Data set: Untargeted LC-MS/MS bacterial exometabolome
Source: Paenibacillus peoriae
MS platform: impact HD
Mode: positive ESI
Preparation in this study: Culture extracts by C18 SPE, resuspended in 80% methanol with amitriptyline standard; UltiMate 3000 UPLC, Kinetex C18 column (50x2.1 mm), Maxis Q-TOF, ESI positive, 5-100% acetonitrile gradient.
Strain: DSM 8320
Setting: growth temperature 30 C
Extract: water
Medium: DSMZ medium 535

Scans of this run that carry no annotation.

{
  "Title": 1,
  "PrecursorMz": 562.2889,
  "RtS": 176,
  "MZ": [360.1841,316.1182,230.1349,229.1320,229.0796,203.0768,185.0636,175.0779,157.0648,141.0305,130.0490,104.0100,70.0141],
  "rel": [0.07,0.04,0.12,1.00,0.02,0.14,0.21,0.11,0.02,0.02,0.05,0.12,0.06]
}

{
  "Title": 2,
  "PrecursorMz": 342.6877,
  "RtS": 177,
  "MZ": [244.1166,243.1126,230.0912,229.1320,216.1180,215.1147,213.0624,185.1366,183.0846,133.0233,132.0645,86.0494,72.0305,70.0139],
  "rel": [0.11,1.00,0.22,0.12,0.10,0.77,0.29,0.08,0.20,0.11,0.07,0.49,0.07,0.17]
}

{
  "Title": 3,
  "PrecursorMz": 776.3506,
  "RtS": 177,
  "MZ": [773.4058,555.3112,428.2083,412.1828,411.1797,383.1826,340.1382,245.0942,244.1093,243.1128,225.1001,204.0793,203.0771,136.0395],
  "rel": [0.22,0.15,0.18,0.15,0.81,0.30,0.68,0.34,0.28,0.17,0.15,0.14,1.00,0.25]
}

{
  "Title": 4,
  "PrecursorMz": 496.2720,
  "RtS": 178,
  "MZ": [379.1878,352.1941,351.1912,328.2093,267.0977,266.0946,238.0972,211.1191,184.1239,183.1207,183.0479,169.0298,86.0493,70.0139],
  "rel": [0.09,0.19,0.98,0.06,0.16,1.00,0.17,0.10,0.11,1.00,0.18,0.08,0.05,0.35]
}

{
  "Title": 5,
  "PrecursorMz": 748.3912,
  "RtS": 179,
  "MZ": [748.3897,472.2365,457.2599,440.2441,421.1647,329.2133,328.2097,292.1127,244.1082,231.1473,197.1018,181.0685,169.1030,136.0394],
  "rel": [0.19,0.12,0.22,0.13,0.34,0.19,1.00,0.50,0.21,0.18,0.44,0.21,0.33,0.34]
}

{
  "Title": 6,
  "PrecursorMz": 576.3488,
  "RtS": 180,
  "MZ": [576.3497,461.2818,326.1939,252.1330,251.1299,229.1320,224.1346,223.1317,212.1222,211.1191,183.1206,178.1043,116.0305,110.0299],
  "rel": [0.19,0.14,0.40,0.11,0.78,0.13,0.13,1.00,0.08,0.72,0.57,0.16,0.15,0.32]
}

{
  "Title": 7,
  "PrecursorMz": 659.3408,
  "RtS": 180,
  "MZ": [659.3436,657.3301,490.2334,489.2314,415.2240,392.1723,268.1469,246.0965,245.0926,229.1322,217.1089,171.0825,120.0422,70.0143],
  "rel": [0.05,0.21,0.05,0.17,0.04,0.08,0.11,0.12,1.00,0.13,0.25,0.05,0.04,0.05]
}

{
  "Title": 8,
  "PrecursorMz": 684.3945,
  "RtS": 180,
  "MZ": [455.2812,427.2840,357.2095,356.2062,330.1532,244.1145,243.1127,231.0756,230.0905,229.1312,215.1147,197.1015,185.1367,86.0495],
  "rel": [0.13,0.06,0.11,0.56,0.04,0.13,1.00,0.28,0.47,0.05,0.18,0.04,0.06,0.11]
}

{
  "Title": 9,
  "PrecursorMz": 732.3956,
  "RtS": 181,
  "MZ": [732.3963,472.2346,454.2233,389.2089,345.1721,344.1691,261.1403,247.1079,233.1423,229.0952,227.0796,199.0811,120.0414,101.0275],
  "rel": [0.09,0.08,0.13,0.23,0.18,1.00,0.17,0.09,0.27,0.14,0.27,0.11,0.11,0.19]
}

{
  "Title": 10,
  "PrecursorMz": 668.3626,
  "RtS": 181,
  "MZ": [441.2464,440.2434,423.2166,343.1846,326.1567,309.1322,230.1346,229.1317,213.0810,212.0779,201.0971,195.0491,184.0798,167.0503],
  "rel": [0.11,0.46,0.05,0.10,0.07,0.07,0.13,1.00,0.06,0.58,0.10,0.05,0.12,0.06]
}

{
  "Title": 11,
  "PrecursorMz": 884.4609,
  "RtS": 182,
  "MZ": [884.4614,711.3601,710.3570,682.3624,643.3306,597.2697,521.2689,517.2843,516.2808,397.1995,369.1661,342.1717,284.1070,229.0774],
  "rel": [1.00,0.12,0.30,0.07,0.14,0.16,0.07,0.07,0.26,0.08,0.07,0.10,0.06,0.13]
}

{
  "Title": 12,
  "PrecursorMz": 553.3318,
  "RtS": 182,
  "MZ": [327.1968,326.1936,325.1737,230.1349,229.1317,228.1117,201.1156,200.1134,195.0858,183.0843,155.0848,126.0167,86.0492,70.0138],
  "rel": [0.18,1.00,0.03,0.09,0.69,0.08,0.03,0.28,0.04,0.04,0.04,0.03,0.03,0.05]
}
